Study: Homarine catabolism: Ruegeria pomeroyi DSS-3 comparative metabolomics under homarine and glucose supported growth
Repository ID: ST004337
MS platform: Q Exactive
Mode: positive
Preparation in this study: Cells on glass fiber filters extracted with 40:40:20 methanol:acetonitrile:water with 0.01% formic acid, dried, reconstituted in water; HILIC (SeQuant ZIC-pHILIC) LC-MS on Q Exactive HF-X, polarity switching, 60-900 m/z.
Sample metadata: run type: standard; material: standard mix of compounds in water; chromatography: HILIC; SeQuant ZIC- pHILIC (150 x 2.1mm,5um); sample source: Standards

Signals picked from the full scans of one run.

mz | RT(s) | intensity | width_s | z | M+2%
97.0765 | 449 | 2.7e6 | 4 | - | -
150.0774 | 449 | 1.8e6 | 4 | - | -
140.0818 | 449 | 1.7e6 | 5 | - | -
122.0714 | 449 | 1.5e6 | 5 | - | -
126.0663 | 449 | 1.5e6 | 4 | - | -
110.0716 | 449 | 1.5e6 | 4 | - | -
124.0870 | 449 | 1.4e6 | 5 | - | -
138.0550 | 449 | 1.3e6 | 4 | - | -
87.0922 | 449 | 1.2e6 | 7 | - | -
85.0766 | 449 | 8.4e5 | 4 | - | -
102.0666 | 449 | 7.4e5 | 4 | - | -
95.0609 | 449 | 6.5e5 | 4 | - | -
89.0715 | 449 | 6.2e5 | 5 | - | -
125.0710 | 449 | 5.2e5 | 5 | - | -
84.0562 | 449 | 4.7e5 | 5 | - | -
145.0971 | 449 | 4.3e5 | 5 | - | -
125.0823 | 449 | 3.8e5 | 4 | - | -
113.0712 | 449 | 3.7e5 | 6 | - | -
75.0560 | 449 | 3.5e5 | 4 | - | -
127.0867 | 449 | 3.5e5 | 9 | - | -
99.0557 | 449 | 3.4e5 | 4 | - | -
153.0771 | 449 | 3.0e5 | 16 | - | -
138.0662 | 449 | 2.8e5 | 5 | - | -
103.0869 | 449 | 2.8e5 | 6 | - | -
108.0559 | 449 | 2.6e5 | 5 | - | -
114.0663 | 449 | 2.2e5 | 7 | - | -
135.0666 | 449 | 1.8e5 | 10 | - | -
98.0717 | 454 | 8.1e5 | 4 | - | -
73.0767 | 454 | 6.3e5 | 4 | - | -
101.0713 | 454 | 5.6e5 | 4 | - | -
112.0871 | 454 | 2.8e5 | 4 | - | -
74.0971 | 456 | 6.8e5 | 86 | - | -
379.1472 | 456 | 1.9e5 | 11 | - | -
144.9821 | 461 | 6.1e5 | 240 | - | -
141.1134 | 461 | 3.2e5 | 127 | - | -
178.1226 | 461 | 2.9e5 | 205 | - | -
279.0679 | 461 | 2.8e5 | 14 | - | -
140.0376 | 462 | 9.5e6 | 17 | 1 | 5
162.0195 | 463 | 7.0e5 | 20 | - | -
120.0931 | 464 | 1.9e5 | 16 | - | -
105.0743 | 464 | 2.6e5 | 17 | - | -
118.1538 | 464 | 1.9e5 | 5 | - | -
118.0864 | 467 | 1.8e8 | 15 | 1 | -
204.1231 | 467 | 2.2e5 | 20 | - | -
176.1393 | 468 | 1.7e6 | 14 | 1 | -
119.0835 | 468 | 6.3e5 | 15 | - | -
153.0539 | 469 | 7.3e5 | 23 | - | -
110.0353 | 469 | 2.2e5 | 23 | - | -
268.1039 | 473 | 1.5e7 | 23 | 1 | 1
535.2008 | 473 | 7.5e5 | 15 | 1 | -
269.1008 | 473 | 2.1e5 | 20 | - | -
152.0566 | 474 | 4.1e7 | 23 | 1 | -
135.0302 | 474 | 7.5e5 | 23 | - | -
372.0514 | 474 | 2.1e5 | 27 | - | -
326.1570 | 475 | 5.6e5 | 21 | - | -
153.0406 | 475 | 2.0e5 | 22 | - | -
290.0858 | 475 | 2.0e6 | 17 | 1 | -
562.2253 | 475 | 1.9e5 | 11 | - | -
171.1128 | 476 | 1.7e6 | 239 | - | -
557.1827 | 476 | 2.7e5 | 12 | 1 | -
389.1929 | 476 | 2.7e5 | 14 | - | -
370.0558 | 477 | 1.2e6 | 31 | 1 | -
306.0597 | 477 | 5.4e5 | 17 | 1 | 11
101.0713 | 479 | 1.3e7 | 4 | - | -
73.0767 | 479 | 1.2e7 | 4 | - | -
98.0717 | 479 | 8.0e6 | 4 | - | -
112.0872 | 479 | 4.2e6 | 4 | - | -
97.0765 | 479 | 4.0e6 | 4 | - | -
76.0763 | 479 | 2.3e6 | 4 | - | -
138.0550 | 479 | 2.1e6 | 4 | - | -
85.0766 | 479 | 1.9e6 | 5 | - | -
124.0870 | 479 | 1.4e6 | 4 | - | -
176.1393 | 479 | 1.3e6 | 4 | - | -
110.0716 | 479 | 1.2e6 | 4 | - | -
102.0666 | 479 | 1.1e6 | 4 | - | -
126.0663 | 479 | 1.1e6 | 4 | - | -
111.0920 | 479 | 1.0e6 | 4 | - | -
150.0774 | 479 | 9.6e5 | 4 | - | -
103.0870 | 479 | 9.0e5 | 4 | - | -
151.0977 | 479 | 8.9e5 | 6 | - | -
122.0715 | 479 | 8.0e5 | 4 | - | -
145.0971 | 479 | 7.1e5 | 4 | - | -
75.0560 | 479 | 6.4e5 | 4 | - | -
113.0712 | 479 | 6.3e5 | 4 | - | -
84.0562 | 479 | 5.5e5 | 6 | - | -
125.0823 | 479 | 4.2e5 | 4 | - | -
114.0665 | 479 | 4.0e5 | 4 | - | -
99.0557 | 479 | 4.0e5 | 4 | - | -
95.0608 | 479 | 3.9e5 | 4 | - | -
100.0510 | 479 | 3.9e5 | 9 | - | -
87.0558 | 479 | 3.7e5 | 4 | - | -
125.0711 | 479 | 3.5e5 | 5 | - | -
69.0454 | 479 | 3.1e5 | 5 | - | -
81.0453 | 479 | 2.3e5 | 23 | - | -
111.0556 | 479 | 2.2e5 | 4 | - | -
231.0975 | 482 | 2.3e5 | 41 | - | -
190.1074 | 483 | 1.1e6 | 97 | - | -
106.0736 | 485 | 3.2e6 | 35 | - | -
103.0546 | 485 | 1.5e6 | 35 | - | -
136.1121 | 485 | 3.3e5 | 187 | - | -
